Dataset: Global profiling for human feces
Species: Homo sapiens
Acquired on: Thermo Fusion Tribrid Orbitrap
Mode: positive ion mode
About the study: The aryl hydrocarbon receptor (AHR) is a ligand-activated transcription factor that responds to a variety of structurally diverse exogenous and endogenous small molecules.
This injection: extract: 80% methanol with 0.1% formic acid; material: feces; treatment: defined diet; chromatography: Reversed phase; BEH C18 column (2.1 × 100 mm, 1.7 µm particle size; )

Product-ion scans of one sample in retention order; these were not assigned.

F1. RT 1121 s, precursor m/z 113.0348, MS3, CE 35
m/z | I(rel)
56.312 | 100.0
66.261 | 83.3
74.951 | 86.8
76.075 | 94.3

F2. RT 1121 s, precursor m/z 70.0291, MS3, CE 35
m/z | I(rel)
50.387 | 91.7
62.884 | 97.8
70.029 | 100.0

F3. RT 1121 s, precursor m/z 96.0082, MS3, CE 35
m/z | I(rel)
55.498 | 100.0
68.681 | 87.5

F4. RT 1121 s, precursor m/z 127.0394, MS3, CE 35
m/z | I(rel)
50.280 | 21.6
61.340 | 28.4
127.039 | 100.0

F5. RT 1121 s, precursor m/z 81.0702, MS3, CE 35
m/z | I(rel)
54.243 | 100.0
59.154 | 79.6
61.852 | 94.1
78.564 | 92.3

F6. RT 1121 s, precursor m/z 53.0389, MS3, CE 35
m/z | I(rel)
52.699 | 100.0

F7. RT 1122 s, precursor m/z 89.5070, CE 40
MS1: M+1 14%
m/z | I(rel)
71.941 | 40.8
72.045 | 29.1
72.081 | 65.3
72.937 | 100.0
74.094 | 28.1

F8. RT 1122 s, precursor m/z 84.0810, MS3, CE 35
m/z | I(rel)
55.055 | 7.7
56.050 | 52.8
84.081 | 100.0

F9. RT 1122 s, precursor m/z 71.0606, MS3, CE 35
m/z | I(rel)
55.029 | 36.2
56.037 | 67.3
57.090 | 29.2
63.478 | 25.9
71.061 | 100.0

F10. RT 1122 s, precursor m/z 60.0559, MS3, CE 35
m/z | I(rel)
52.006 | 100.0

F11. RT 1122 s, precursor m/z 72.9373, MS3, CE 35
m/z | I(rel)
68.502 | 100.0

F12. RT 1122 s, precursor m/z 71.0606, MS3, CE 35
m/z | I(rel)
55.029 | 52.7
56.037 | 50.1
58.785 | 40.2
67.455 | 40.2
71.061 | 100.0

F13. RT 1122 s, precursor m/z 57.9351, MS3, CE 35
m/z | I(rel)
52.222 | 100.0

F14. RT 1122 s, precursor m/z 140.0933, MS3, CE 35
m/z | I(rel)
60.377 | 54.2
71.060 | 100.0
140.095 | 68.7

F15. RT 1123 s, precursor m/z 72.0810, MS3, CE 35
m/z | I(rel)
52.521 | 34.3
55.054 | 41.5
57.058 | 45.8
72.081 | 100.0

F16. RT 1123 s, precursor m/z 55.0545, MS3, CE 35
m/z | I(rel)
50.528 | 100.0

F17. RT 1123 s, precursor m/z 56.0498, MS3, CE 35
m/z | I(rel)
50.302 | 63.2
50.663 | 66.7
51.802 | 52.4
52.180 | 100.0
53.731 | 56.0

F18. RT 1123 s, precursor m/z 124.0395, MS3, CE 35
m/z | I(rel)
59.582 | 9.8
73.662 | 10.8
78.034 | 20.2
80.050 | 53.3
102.007 | 9.5
124.040 | 100.0

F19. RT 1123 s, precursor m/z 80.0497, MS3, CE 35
m/z | I(rel)
53.039 | 18.9
65.425 | 5.1
66.476 | 5.9
77.586 | 5.8
80.050 | 100.0

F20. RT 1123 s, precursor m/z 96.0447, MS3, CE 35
m/z | I(rel)
68.049 | 17.8
78.034 | 21.5
96.045 | 100.0

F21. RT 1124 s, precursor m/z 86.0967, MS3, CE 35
m/z | I(rel)
50.487 | 74.8
51.270 | 78.4
51.475 | 77.3
53.282 | 87.5
53.356 | 84.7
54.594 | 90.3
55.862 | 87.6
56.447 | 76.6
56.778 | 78.5
61.326 | 87.1
65.151 | 85.1
70.657 | 89.9
71.214 | 80.5
73.870 | 100.0
76.047 | 77.0
77.512 | 93.7
82.901 | 72.7
83.877 | 87.8

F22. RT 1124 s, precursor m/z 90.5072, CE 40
m/z | I(rel)
57.935 | 100.0
59.487 | 9.2
65.521 | 9.4
72.081 | 39.1

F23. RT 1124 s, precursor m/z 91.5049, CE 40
m/z | I(rel)
59.931 | 100.0
61.208 | 26.5
72.973 | 26.6
74.972 | 25.9

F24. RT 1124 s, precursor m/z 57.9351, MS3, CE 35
m/z | I(rel)
50.359 | 89.0
52.418 | 77.9
52.669 | 75.4
55.915 | 100.0

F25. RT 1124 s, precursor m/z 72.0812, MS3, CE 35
m/z | I(rel)
51.014 | 88.2
51.075 | 81.1
52.277 | 74.3
53.796 | 78.8
57.471 | 82.1
58.598 | 98.0
60.196 | 74.4
60.446 | 72.0
61.323 | 71.4
64.476 | 78.2
65.289 | 91.4
68.035 | 89.2
69.668 | 100.0

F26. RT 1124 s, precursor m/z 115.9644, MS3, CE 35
m/z | I(rel)
60.367 | 100.0
70.044 | 92.2

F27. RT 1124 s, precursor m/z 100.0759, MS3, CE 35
m/z | I(rel)
56.050 | 46.7
63.607 | 31.1
100.076 | 100.0

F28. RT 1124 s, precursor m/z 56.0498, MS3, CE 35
m/z | I(rel)
52.829 | 100.0

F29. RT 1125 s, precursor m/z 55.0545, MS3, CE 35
m/z | I(rel)
50.413 | 100.0

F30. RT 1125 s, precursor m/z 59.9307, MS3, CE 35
m/z | I(rel)
50.365 | 86.8
50.750 | 82.5
51.574 | 90.1
52.457 | 87.9
53.855 | 70.4
54.351 | 100.0
54.442 | 79.1
55.001 | 69.9
55.049 | 80.5
56.074 | 85.0

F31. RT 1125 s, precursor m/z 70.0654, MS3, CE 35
m/z | I(rel)
63.240 | 8.4
70.065 | 100.0

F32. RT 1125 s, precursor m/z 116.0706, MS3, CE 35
m/z | I(rel)
50.701 | 79.8
50.708 | 100.0
54.452 | 76.6
56.099 | 76.3
59.807 | 85.9
60.271 | 76.6
62.272 | 72.5
67.661 | 73.9
69.864 | 97.8
72.354 | 71.4
79.549 | 86.3
79.670 | 89.7
80.894 | 88.8
86.887 | 75.5
87.491 | 72.7
99.483 | 79.0
101.675 | 82.2
111.182 | 70.7

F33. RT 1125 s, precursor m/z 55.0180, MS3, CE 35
m/z | I(rel)
53.420 | 100.0

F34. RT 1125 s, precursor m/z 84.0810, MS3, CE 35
m/z | I(rel)
55.055 | 9.1
56.050 | 62.9
84.081 | 100.0

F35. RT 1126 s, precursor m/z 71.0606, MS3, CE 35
m/z | I(rel)
51.162 | 31.8
55.029 | 45.3
56.037 | 55.6
71.061 | 100.0

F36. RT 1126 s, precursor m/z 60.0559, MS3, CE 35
m/z | I(rel)
50.805 | 75.3
51.307 | 91.7
54.336 | 76.4
55.401 | 86.9
56.557 | 78.3
56.762 | 100.0
57.863 | 91.8

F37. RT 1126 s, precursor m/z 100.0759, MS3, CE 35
m/z | I(rel)
56.050 | 37.1
61.103 | 21.2
65.007 | 23.5
79.573 | 23.0
98.461 | 18.9
100.076 | 100.0

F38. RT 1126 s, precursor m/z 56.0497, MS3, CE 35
m/z | I(rel)
54.158 | 54.3
56.050 | 100.0

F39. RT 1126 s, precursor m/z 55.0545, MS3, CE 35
m/z | I(rel)
50.084 | 92.2
50.143 | 82.5
53.215 | 100.0

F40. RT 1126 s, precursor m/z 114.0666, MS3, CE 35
m/z | I(rel)
51.170 | 87.4
54.573 | 78.3
58.651 | 77.1
60.738 | 80.1
66.978 | 88.5
70.961 | 97.7
73.726 | 77.8
74.664 | 83.2
75.427 | 79.9
83.429 | 79.0
84.427 | 83.2
90.029 | 100.0
101.263 | 78.3
102.924 | 98.6
103.574 | 87.9
105.266 | 86.3
108.287 | 82.3
112.340 | 85.8

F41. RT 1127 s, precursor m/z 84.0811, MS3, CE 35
m/z | I(rel)
51.263 | 69.8
51.295 | 100.0
51.675 | 73.6
52.596 | 72.2
52.625 | 81.3
55.295 | 69.5
56.267 | 98.7
59.017 | 82.6
61.775 | 82.8
64.446 | 72.1
65.914 | 93.7
66.830 | 74.6
68.936 | 69.5
69.050 | 77.5
73.478 | 77.3
73.910 | 77.8
80.117 | 78.2
81.712 | 95.3

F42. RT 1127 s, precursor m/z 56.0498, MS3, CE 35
m/z | I(rel)
50.996 | 85.1
52.127 | 100.0

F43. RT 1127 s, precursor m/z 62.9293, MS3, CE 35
m/z | I(rel)
51.867 | 45.3
62.929 | 100.0

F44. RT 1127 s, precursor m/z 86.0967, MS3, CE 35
m/z | I(rel)
50.468 | 27.3
53.463 | 41.0
53.576 | 28.7
55.738 | 29.5
57.051 | 30.1
59.679 | 30.2
60.118 | 29.3
60.455 | 30.2
60.626 | 28.1
61.242 | 35.3
66.709 | 31.2
68.928 | 28.0
69.182 | 31.2
70.319 | 33.1
74.968 | 30.2
75.655 | 30.8
84.011 | 29.8
86.097 | 100.0

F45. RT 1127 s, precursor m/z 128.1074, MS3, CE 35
m/z | I(rel)
83.515 | 77.4
89.353 | 100.0
96.981 | 88.7
111.639 | 77.7

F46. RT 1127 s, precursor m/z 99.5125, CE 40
m/z | I(rel)
50.650 | 56.9
57.045 | 100.0
73.002 | 58.2
94.745 | 59.0

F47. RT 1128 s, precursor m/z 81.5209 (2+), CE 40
m/z | I(rel)
53.039 | 24.4
56.965 | 100.0
60.688 | 9.4
62.453 | 9.4
70.594 | 8.6
76.515 | 19.0
79.055 | 15.8
85.521 | 15.8
88.024 | 15.1

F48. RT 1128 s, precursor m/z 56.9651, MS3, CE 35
m/z | I(rel)
50.951 | 82.5
51.094 | 82.5
52.484 | 78.1
52.628 | 77.0
53.374 | 75.8
53.764 | 77.5
55.147 | 86.6
56.965 | 100.0

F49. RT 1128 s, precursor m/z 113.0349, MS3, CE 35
m/z | I(rel)
56.103 | 100.0
106.951 | 97.9

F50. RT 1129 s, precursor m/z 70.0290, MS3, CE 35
m/z | I(rel)
52.295 | 87.5
52.907 | 76.2
53.563 | 77.9
53.712 | 82.3
55.229 | 81.3
58.151 | 80.3
59.729 | 76.1
60.891 | 89.0
61.903 | 73.3
62.353 | 76.1
62.562 | 88.5
65.860 | 89.7
66.890 | 100.0

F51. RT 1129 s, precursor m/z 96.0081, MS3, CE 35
m/z | I(rel)
51.791 | 81.7
52.181 | 84.0
53.512 | 82.6
53.893 | 78.9
53.973 | 89.4
55.742 | 79.3
57.486 | 80.6
59.190 | 88.7
60.741 | 91.7
61.507 | 78.6
61.729 | 84.9
67.632 | 93.2
68.367 | 83.3
74.042 | 84.7
75.540 | 97.6
78.036 | 100.0
82.400 | 81.8
85.619 | 90.0

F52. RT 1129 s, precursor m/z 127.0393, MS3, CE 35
m/z | I(rel)
51.694 | 22.6
60.396 | 20.6
127.039 | 100.0

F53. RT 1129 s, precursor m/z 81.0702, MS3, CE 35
m/z | I(rel)
50.912 | 80.4
51.631 | 79.1
51.637 | 76.6
52.517 | 83.9
55.511 | 76.6
56.562 | 78.9
57.158 | 93.7
59.224 | 79.1
61.550 | 78.8
62.372 | 81.9
69.241 | 96.1
69.985 | 75.8
70.418 | 77.9
73.466 | 91.1
74.137 | 79.2
74.201 | 82.0
74.297 | 95.6
77.802 | 100.0

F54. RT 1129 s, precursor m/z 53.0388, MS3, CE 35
m/z | I(rel)
50.436 | 100.0

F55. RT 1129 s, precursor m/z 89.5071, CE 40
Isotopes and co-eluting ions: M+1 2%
m/z | I(rel)
71.940 | 53.5
72.081 | 66.3
72.938 | 100.0
85.329 | 30.7

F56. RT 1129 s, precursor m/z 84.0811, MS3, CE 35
m/z | I(rel)
55.055 | 7.7
56.050 | 55.5
84.081 | 100.0

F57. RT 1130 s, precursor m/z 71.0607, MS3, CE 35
m/z | I(rel)
55.029 | 37.5
56.037 | 42.1
64.228 | 28.8
71.061 | 100.0

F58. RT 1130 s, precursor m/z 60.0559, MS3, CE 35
m/z | I(rel)
55.763 | 93.0
58.107 | 100.0

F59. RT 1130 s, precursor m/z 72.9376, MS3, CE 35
m/z | I(rel)
50.479 | 82.7
52.126 | 85.6
54.057 | 85.9
54.579 | 100.0
55.283 | 85.1
60.157 | 97.2
60.273 | 71.6
60.743 | 87.1
61.227 | 84.7
61.392 | 80.8
62.245 | 83.4
65.593 | 94.6
65.797 | 97.9
66.015 | 85.1
68.037 | 72.9
69.614 | 75.9
70.061 | 78.7
71.246 | 90.9

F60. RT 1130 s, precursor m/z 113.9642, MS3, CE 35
m/z | I(rel)
51.394 | 75.3
51.436 | 76.7
51.598 | 72.4
53.306 | 84.1
54.635 | 76.2
56.155 | 72.6
65.022 | 71.5
66.372 | 81.7
69.098 | 73.0
71.764 | 86.0
71.861 | 82.7
75.473 | 100.0
77.015 | 73.9
80.245 | 87.6
82.745 | 74.5
96.921 | 77.8
98.489 | 77.9
102.063 | 85.4
